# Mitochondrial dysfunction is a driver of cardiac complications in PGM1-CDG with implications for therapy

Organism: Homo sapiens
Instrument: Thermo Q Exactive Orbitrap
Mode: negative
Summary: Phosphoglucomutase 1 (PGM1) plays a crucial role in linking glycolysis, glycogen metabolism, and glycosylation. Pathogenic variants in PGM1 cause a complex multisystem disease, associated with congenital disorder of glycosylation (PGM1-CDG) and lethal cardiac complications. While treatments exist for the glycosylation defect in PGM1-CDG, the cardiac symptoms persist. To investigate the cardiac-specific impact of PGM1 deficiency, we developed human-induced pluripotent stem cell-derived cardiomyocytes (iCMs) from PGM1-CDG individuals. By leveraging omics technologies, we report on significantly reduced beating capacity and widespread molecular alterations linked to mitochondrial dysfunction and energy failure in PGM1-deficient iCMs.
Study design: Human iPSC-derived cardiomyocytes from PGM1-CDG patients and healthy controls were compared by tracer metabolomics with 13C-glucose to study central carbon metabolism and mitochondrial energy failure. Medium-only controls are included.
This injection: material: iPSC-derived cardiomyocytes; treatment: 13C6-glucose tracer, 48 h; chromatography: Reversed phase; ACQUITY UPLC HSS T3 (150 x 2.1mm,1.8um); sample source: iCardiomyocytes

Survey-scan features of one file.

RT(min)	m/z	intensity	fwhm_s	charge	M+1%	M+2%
32.00	314.269	5.1e5	12	-	-	-
32.01	486.391	1.0e6	9	1	30	-
32.01	329.248	6.2e5	12	1	29	-
32.01	455.422	6.1e5	17	1	32	-
32.01	172.966	4.6e5	350	-	-	-
32.01	426.370	4.6e5	10	1	26	-
32.02	108.996	1.8e6	210	-	-	-
32.05	393.348	3.3e6	9	1	26	-
32.05	457.401	2.1e6	20	1	27	-
32.05	453.370	1.3e6	16	1	27	-
32.06	286.427	4.8e6	10	1	17	-
32.06	406.307	2.2e6	196	-	-	-
32.06	285.421	1.5e6	10	-	-	-
32.06	821.531	5.2e5	29	-	-	-
32.07	254.371	4.2e6	8	-	-	-
32.07	346.285	1.0e6	5	-	-	-
32.08	331.266	7.7e6	175	-	-	-
32.08	210.150	5.6e6	46	-	-	-
32.08	439.318	2.2e6	10	1	24	-
32.08	583.353	1.1e6	161	-	-	-
32.08	328.285	4.7e5	10	-	-	-
32.12	159.122	6.6e5	207	-	-	-
32.12	536.444	4.4e5	9	-	-	-
32.12	337.322	4.8e6	11	1	22	2
32.12	397.343	8.5e5	12	1	26	-
32.12	473.360	6.9e5	13	1	30	-
32.13	257.239	9.7e5	3	-	-	-
32.15	130.944	1.0e7	7	-	-	-
32.15	255.225	7.0e5	8	-	-	-
32.18	315.253	9.2e5	10	1	21	-
32.19	587.508	4.4e6	13	1	39	7
32.19	254.371	3.9e6	8	-	-	-
32.19	511.473	2.4e6	6	1	35	6
32.19	601.524	1.4e6	12	1	39	-
32.19	337.235	1.2e6	13	1	20	-
32.19	701.593	7.3e5	14	1	53	-
32.19	301.238	4.6e5	11	-	-	-
32.20	443.385	9.2e5	42	-	-	-
32.20	414.358	4.6e5	9	-	-	-
32.22	526.459	7.0e5	12	1	40	-
32.23	346.285	7.9e5	3	-	-	-
32.24	255.241	8.5e5	9	-	-	-
32.26	257.239	1.5e6	5	-	-	-
32.26	523.376	1.5e6	21	1	36	-
32.26	539.370	5.7e5	23	-	-	-
32.27	425.338	8.0e5	18	1	25	-
32.29	499.331	7.8e5	20	-	-	-
32.32	367.243	1.5e6	189	-	-	-
32.32	532.386	1.0e6	17	-	-	-
32.32	326.269	9.1e5	9	1	22	-
32.36	305.248	7.9e5	9	1	23	-
32.37	432.384	1.1e6	14	-	-	-
32.42	455.385	3.9e6	18	1	29	5
32.42	311.295	4.5e5	17	-	-	-
32.44	531.474	6.7e5	17	1	31	-
32.45	417.333	7.3e5	14	1	22	31
32.46	110.976	1.5e6	209	-	-	-
32.46	339.301	8.0e5	49	1	27	-
32.47	152.035	8.6e5	410	-	-	-
32.48	96.009	9.9e5	225	-	-	-
32.52	325.321	6.4e5	18	1	22	-
32.52	536.443	6.1e5	10	1	37	-
32.52	469.438	5.7e5	10	1	29	-
32.53	613.523	4.7e5	11	1	48	-
32.54	457.401	9.5e6	17	1	28	4
32.54	469.401	1.8e6	12	1	32	-
32.54	299.270	8.1e5	17	-	-	-
32.54	433.356	6.9e5	17	1	29	-
32.54	473.396	5.5e5	17	1	29	-
32.55	401.338	2.0e6	14	1	24	-
32.57	346.285	9.5e5	13	-	-	-
32.57	75.009	8.5e5	24	-	-	-
32.58	438.359	4.2e6	16	1	27	4
32.58	885.545	3.7e6	36	-	-	-
32.58	378.337	1.3e6	16	-	-	-
32.58	341.316	1.3e6	14	1	24	-
32.62	886.549	1.8e6	37	-	-	-
32.63	346.286	1.0e6	9	-	-	-
32.64	455.421	1.2e6	14	1	27	-
32.65	353.316	4.8e6	9	1	23	2
32.65	534.464	9.8e5	10	1	38	-
32.66	415.306	1.7e6	8	1	23	-
32.66	394.332	7.2e5	12	1	27	-
32.66	454.354	7.1e5	14	1	30	-
32.66	329.199	6.3e5	9	-	-	-
32.66	98.061	4.9e5	19	-	-	-
32.70	492.406	8.8e5	12	1	35	-
32.70	887.552	5.7e5	34	-	-	-
32.71	115.921	1.6e7	5	-	-	-
32.71	130.944	9.6e6	17	-	-	-
32.72	212.070	5.4e5	12	-	-	-
32.76	539.370	6.1e5	17	1	23	-
32.77	537.391	4.1e6	19	1	33	-
32.77	553.386	2.1e6	17	1	34	6
32.77	487.375	7.3e5	21	-	-	-
32.77	609.322	4.5e5	19	1	37	-
32.78	115.921	1.6e7	5	-	-	-
32.78	395.364	4.9e6	10	1	24	4
32.78	513.347	1.5e6	19	-	-	-
32.78	463.328	1.1e6	181	-	-	-
32.79	431.341	9.5e5	10	1	24	28
32.80	346.286	1.1e6	5	-	-	-
32.80	721.398	4.4e5	12	2	45	-
32.82	75.009	1.4e6	39	-	-	-
32.83	720.896	7.0e5	12	-	-	-
32.88	526.459	1.4e6	24	1	33	-
32.89	505.375	4.7e6	184	-	-	-
32.91	346.285	9.8e5	7	-	-	-
32.92	269.248	1.5e6	27	-	-	-
32.92	424.390	7.5e5	18	1	30	-
32.92	419.319	4.5e5	178	-	-	-
32.93	115.921	1.5e7	12	-	-	-
32.94	87.045	1.5e7	2	-	-	-
32.94	130.944	9.0e6	2	-	-	-
32.94	279.244	8.5e5	20	-	-	-
32.94	335.270	8.1e5	21	1	19	-
32.94	466.438	4.5e5	12	1	28	-
32.94	457.365	5.8e5	22	-	-	-
32.94	515.344	4.5e5	19	-	-	-
32.95	514.350	4.6e5	20	-	-	-
32.97	130.944	8.8e6	11	-	-	-
32.98	210.150	4.7e6	12	-	-	-
32.98	339.326	7.2e5	29	-	-	-
32.99	346.285	1.1e6	5	-	-	-
33.02	346.286	1.0e6	5	-	-	-
33.07	115.921	1.4e7	2	-	-	-
33.13	115.921	1.3e7	2	-	-	-
33.13	346.285	9.9e5	3	-	-	-
33.14	469.438	1.3e6	11	1	28	-
33.15	506.379	1.3e6	173	-	-	-
33.16	130.944	8.4e6	2	-	-	-
33.18	115.921	1.5e7	4	-	-	-
33.18	405.304	1.1e7	199	-	-	-
33.18	346.285	1.1e6	3	-	-	-
33.19	130.944	9.0e6	7	-	-	-
33.19	471.380	7.2e5	13	1	32	-
33.20	112.052	9.5e5	446	-	-	-
33.20	411.359	4.8e5	13	1	31	-
33.25	254.371	2.6e6	38	-	-	-
33.26	345.282	6.0e6	163	1	18	-
33.27	697.438	5.9e5	144	-	-	-
33.28	468.454	9.9e5	34	-	-	-
33.29	469.365	6.0e5	35	1	30	-
33.34	130.944	9.2e6	4	-	-	-
33.35	528.475	3.0e6	31	1	29	-
33.39	115.921	1.6e7	8	-	-	-
33.39	130.944	9.0e6	8	-	-	-
33.40	445.354	1.5e6	152	-	-	-
33.40	75.009	8.5e5	6	-	-	-
33.41	346.285	1.1e6	6	-	-	-
33.42	429.370	1.4e6	22	1	26	-
33.42	492.406	9.6e5	12	1	31	-
33.42	705.552	6.1e5	101	-	-	-
33.42	369.348	4.8e5	20	1	25	-
33.50	115.921	1.6e7	3	-	-	-
33.53	452.385	3.6e6	11	1	27	4
33.53	392.364	2.4e6	10	1	23	-
33.54	509.433	4.9e5	26	1	38	-
33.58	346.285	1.1e6	9	-	-	-
33.60	373.295	1.0e6	12	1	26	-
33.61	123.012	1.0e6	200	-	-	-
33.62	214.071	2.7e6	361	-	-	-
33.63	346.285	1.0e6	3	-	-	-
33.64	75.009	9.6e5	12	-	-	-
33.68	213.078	6.4e6	180	-	-	-
33.70	130.944	9.7e6	3	-	-	-
33.76	564.475	5.7e5	41	1	39	-
33.79	817.500	5.9e5	18	-	-	-
33.81	615.539	1.1e6	10	-	-	-
33.84	285.271	8.3e5	15	-	-	-
33.84	365.267	8.2e5	19	1	22	-
33.84	616.543	4.5e5	10	-	-	-
33.86	130.944	1.0e7	5	-	-	-
33.90	75.009	8.4e5	16	-	-	-
33.91	87.045	1.6e7	2	-	-	-
33.91	141.017	8.8e6	3	-	-	-
33.91	346.286	8.8e5	11	-	-	-
33.93	130.944	1.0e7	13	-	-	-
33.93	141.017	1.0e7	3	-	-	-
33.95	408.348	7.0e5	12	-	-	-
33.99	141.017	1.1e7	3	-	-	-
34.02	453.370	4.6e5	16	-	-	-
34.03	542.454	5.1e5	17	-	-	-
34.06	87.045	1.5e7	2	-	-	-
34.12	130.944	1.0e7	3	-	-	-
34.16	87.045	1.5e7	3	-	-	-
34.19	87.045	1.6e7	10	-	-	-
34.19	156.013	2.7e6	763	-	-	-
34.20	158.119	6.4e6	88	-	-	-
34.21	75.009	8.0e5	13	-	-	-
34.23	85.027	4.7e5	52	-	-	-
34.26	594.486	5.3e5	22	-	-	-
34.29	578.491	2.1e6	22	1	37	-
34.30	116.929	4.2e6	158	-	-	-
34.34	87.046	4.9e5	2	-	-	-
34.36	75.009	6.9e5	19	-	-	-
34.37	96.960	1.3e6	35	-	-	-
34.37	236.971	9.4e5	40	-	-	-
34.37	308.147	7.6e5	34	1	16	-
34.40	87.045	1.5e7	7	-	-	-
34.40	234.976	2.4e6	45	-	-	-
34.40	96.970	7.5e5	30	-	-	-
34.41	113.022	5.7e6	33	-	-	-
34.41	155.002	1.0e6	27	-	-	-
34.44	254.371	3.1e6	86	-	-	-
34.44	116.921	3.0e6	250	1	8	-
34.44	134.047	8.7e5	56	1	10	-
34.45	87.045	1.3e7	2	-	-	-
34.45	130.944	1.2e7	28	-	-	-
34.45	94.981	4.5e5	40	-	-	-
34.48	99.006	1.7e6	27	-	-	-
34.49	127.001	8.8e6	10	-	-	-
34.50	185.043	1.1e6	21	1	8	-
34.50	169.012	1.0e6	23	-	-	-
34.50	316.978	7.3e5	16	-	-	-
34.50	176.976	5.7e5	10	-	-	-
34.50	240.121	5.3e5	20	-	-	-
34.50	181.009	4.4e6	16	1	4	-
34.50	218.986	8.7e5	10	-	-	-
34.50	195.025	5.8e5	17	-	-	-
34.50	171.028	4.9e5	18	-	-	-
34.51	116.929	6.2e6	50	-	-	-
34.51	100.934	5.7e6	204	-	-	-
34.51	204.970	1.0e6	10	-	-	-
34.54	166.994	7.5e5	12	-	-	-
34.54	286.973	5.1e5	7	-	-	-
34.55	169.048	4.4e6	30	1	7	-
34.55	251.051	1.8e6	20	1	10	-
34.55	235.017	1.6e6	9	-	-	-
34.55	246.981	1.6e6	10	-	-	-
34.55	249.033	6.9e5	10	-	-	-
34.55	221.002	6.8e5	9	-	-	-
34.55	275.009	6.2e5	9	-	-	-
34.55	232.965	4.4e5	8	-	-	-
34.56	303.004	1.9e6	9	-	-	-
34.56	112.986	7.8e5	19	-	-	-
34.56	157.012	6.2e5	25	-	-	-
34.56	288.989	6.1e5	7	-	-	-
34.56	328.984	5.1e5	7	-	-	-
34.56	291.043	4.7e5	10	-	-	-
34.56	361.009	4.6e5	10	-	-	-
34.57	127.001	1.1e7	12	-	-	-
34.57	248.997	1.6e6	10	-	-	-
34.57	317.020	1.4e6	9	1	7	-
34.57	116.972	4.9e5	21	-	-	-
34.57	155.033	4.9e5	27	-	-	-
34.59	232.975	6.5e5	2	-	-	-
34.60	277.028	2.6e6	13	1	8	-
34.60	330.999	1.7e6	12	1	8	-
34.60	385.007	7.7e5	9	-	-	-
34.60	443.013	7.1e5	9	-	-	-
34.60	501.019	5.7e5	9	-	-	-
34.61	87.045	1.2e7	11	-	-	-
34.61	130.944	1.0e7	3	-	-	-
34.61	263.012	7.4e6	12	1	7	-
34.61	142.020	7.3e6	12	-	-	-
34.61	345.014	7.0e6	13	1	9	-
34.61	209.004	3.2e6	27	1	6	-
34.61	333.053	1.1e6	15	1	11	-
34.61	413.003	8.7e5	14	-	-	-
34.61	583.023	7.8e5	9	-	-	-
34.61	403.021	7.6e5	13	-	-	-
34.61	665.025	5.6e5	8	-	-	-
34.61	471.009	5.1e5	12	-	-	-
34.61	553.012	4.6e5	13	-	-	-
34.61	373.046	4.6e5	9	-	-	-
34.63	141.014	1.1e6	3	-	-	-
34.63	359.030	1.0e6	12	1	13	-
34.64	415.057	8.9e5	13	-	-	-
34.64	497.060	5.9e5	12	1	14	-
34.65	373.010	3.3e6	18	1	10	-
34.65	427.018	3.1e6	12	-	-	-
34.65	485.024	1.9e6	13	-	-	-
34.65	567.028	1.5e6	12	1	17	-
34.65	509.022	9.9e5	11	1	15	-
34.65	649.030	9.8e5	11	1	20	-
34.65	619.020	6.1e5	14	1	16	-
34.65	441.034	4.9e5	12	-	-	-
34.66	469.029	8.1e6	15	-	-	-
34.66	291.007	4.8e6	12	1	8	-
34.66	141.014	1.0e6	2	-	-	-
34.66	813.034	4.6e5	11	-	-	-
34.67	551.032	3.2e6	14	1	17	4
34.67	633.035	1.7e6	12	-	-	-
34.67	455.013	1.7e6	16	-	-	-
34.67	537.017	1.0e6	16	-	-	-
34.67	127.997	4.6e5	27	-	-	-
34.68	731.032	6.2e5	12	-	-	-
34.69	127.001	8.9e6	2	-	-	-
34.69	715.037	9.5e5	14	-	-	-
34.73	388.029	1.9e6	16	-	-	-
34.73	470.033	1.1e6	14	-	-	-
34.74	263.012	4.2e6	8	-	-	-
34.76	87.045	9.6e6	3	-	-	-
34.80	87.045	1.0e7	3	-	-	-
34.86	87.045	1.0e7	8	-	-	-
34.86	130.944	9.2e6	9	-	-	-
34.87	141.020	8.6e5	7	-	-	-
34.91	142.020	5.3e6	11	-	-	-
34.91	320.996	5.5e5	14	-	-	-
34.97	87.045	8.5e6	27	-	-	-
34.97	141.020	6.2e5	12	-	-	-
34.98	130.944	7.8e6	17	-	-	-
34.99	130.944	7.0e6	2	-	-	-
35.00	365.031	1.2e6	12	1	13	-
35.00	299.005	9.1e5	4	-	-	-
35.00	447.034	6.2e5	11	-	-	-
35.00	481.983	5.9e5	28	-	-	-
35.01	283.028	3.3e6	14	1	6	14
35.02	156.991	1.6e6	43	-	-	-
35.02	398.981	6.1e5	34	1	10	-
35.03	187.010	7.9e5	18	-	-	-
35.04	201.025	1.2e7	19	1	7	14
35.04	202.026	1.5e6	19	1	17	-
35.04	399.979	8.2e5	48	-	-	-
35.10	381.009	5.3e5	22	-	-	-
35.16	303.986	5.4e5	29	-	-	-
35.21	261.998	4.8e5	24	-	-	-
35.21	115.921	1.1e7	4	-	-	-
35.21	263.993	7.7e6	25	1	7	2
35.21	158.939	6.0e6	48	1	2	3
35.21	249.978	5.3e6	28	-	-	-
35.21	207.967	2.7e6	27	1	5	-
35.21	299.005	2.4e6	31	1	10	-
35.21	314.978	1.7e6	29	-	-	-
35.21	291.988	1.7e6	28	-	-	-
35.21	235.963	7.6e5	26	-	-	-
35.21	189.008	4.6e5	24	-	-	-
35.21	189.957	4.6e5	23	-	-	-
35.22	221.983	4.7e6	24	1	2	2
35.22	189.980	6.2e5	31	-	-	-
35.22	201.957	6.0e5	35	-	-	-
35.23	115.921	9.2e6	9	-	-	-
35.23	235.998	2.1e6	23	1	8	-
35.23	231.978	8.9e5	25	1	19	53
35.24	202.987	1.3e6	38	-	-	-
35.24	345.996	4.9e5	29	-	-	-
35.24	220.996	4.4e5	34	-	-	-
35.26	103.920	4.7e5	27	-	-	-
35.27	390.964	5.2e5	22	1	14	-
35.28	230.980	1.2e6	28	-	-	-
35.29	119.035	3.2e6	22	-	-	-
35.29	218.960	1.0e6	28	-	-	-
35.42	87.045	6.0e6	8	-	-	-
35.43	115.921	9.1e6	6	-	-	-
35.43	393.962	8.0e5	55	-	-	-
35.43	392.964	4.8e5	50	-	-	-
35.51	130.944	3.9e6	16	-	-	-
35.52	119.035	2.6e6	4	-	-	-
35.55	115.921	1.0e7	7	-	-	-
35.55	130.944	4.4e6	3	-	-	-
35.65	87.045	5.3e6	17	-	-	-
35.68	115.921	1.1e7	12	-	-	-
35.68	119.035	3.1e6	4	-	-	-
35.68	130.944	4.4e6	4	-	-	-
35.74	130.944	4.6e6	4	-	-	-
35.78	87.045	5.0e6	11	-	-	-
35.80	235.979	7.2e5	2	-	-	-
35.81	116.929	4.8e6	9	-	-	-
35.81	87.045	4.7e6	2	-	-	-
35.81	119.035	3.4e6	8	-	-	-
35.84	130.944	4.7e6	8	-	-	-
35.85	236.971	9.5e6	55	-	-	-
35.85	116.929	5.4e6	4	-	-	-
35.85	316.978	2.4e6	64	-	-	-
35.85	208.950	1.8e6	50	-	-	-
35.85	238.969	1.4e6	54	1	6	-
35.89	115.921	1.2e7	11	-	-	-
35.91	119.035	3.1e6	6	-	-	-
35.93	130.944	4.4e6	2	-	-	-
35.98	130.944	4.0e6	6	-	-	-
36.01	87.045	4.0e6	3	-	-	-
36.01	235.978	1.1e6	10	-	-	-
36.03	115.921	1.0e7	14	-	-	-
36.04	119.035	2.9e6	10	-	-	-
36.07	221.958	2.2e6	56	-	-	-
36.15	116.929	5.6e6	2	-	-	-
36.16	119.035	2.7e6	3	-	-	-
36.21	87.045	4.0e6	4	-	-	-
36.24	141.017	1.6e7	3	-	-	-
36.25	115.921	8.6e6	2	-	-	-
36.26	116.929	6.0e6	7	-	-	-
36.27	119.035	2.7e6	2	-	-	-
36.33	119.035	2.8e6	5	-	-	-
36.37	116.929	6.8e6	6	-	-	-
36.37	130.944	4.1e6	8	-	-	-
36.42	119.035	3.4e6	4	-	-	-
36.50	221.958	2.2e6	20	-	-	-
36.54	119.035	3.8e6	6	-	-	-
36.58	141.017	1.6e7	17	-	-	-
36.58	116.929	6.8e6	8	-	-	-
36.58	130.944	4.0e6	12	-	-	-
36.58	221.958	2.1e6	9	-	-	-
36.59	235.978	7.9e5	2	-	-	-
36.64	130.944	3.7e6	5	-	-	-
36.66	116.929	6.7e6	4	-	-	-
36.67	235.979	5.2e5	2	-	-	-
36.70	115.921	8.1e6	3	-	-	-
36.74	141.017	1.5e7	12	-	-	-
36.74	130.944	3.8e6	4	-	-	-
36.74	119.035	3.3e6	16	-	-	-
36.83	115.921	7.5e6	3	-	-	-
36.90	116.929	7.3e6	14	-	-	-
36.90	221.958	2.2e6	14	-	-	-
36.91	141.017	1.5e7	2	-	-	-
36.96	141.017	1.3e7	2	-	-	-
36.96	221.958	1.9e6	2	-	-	-
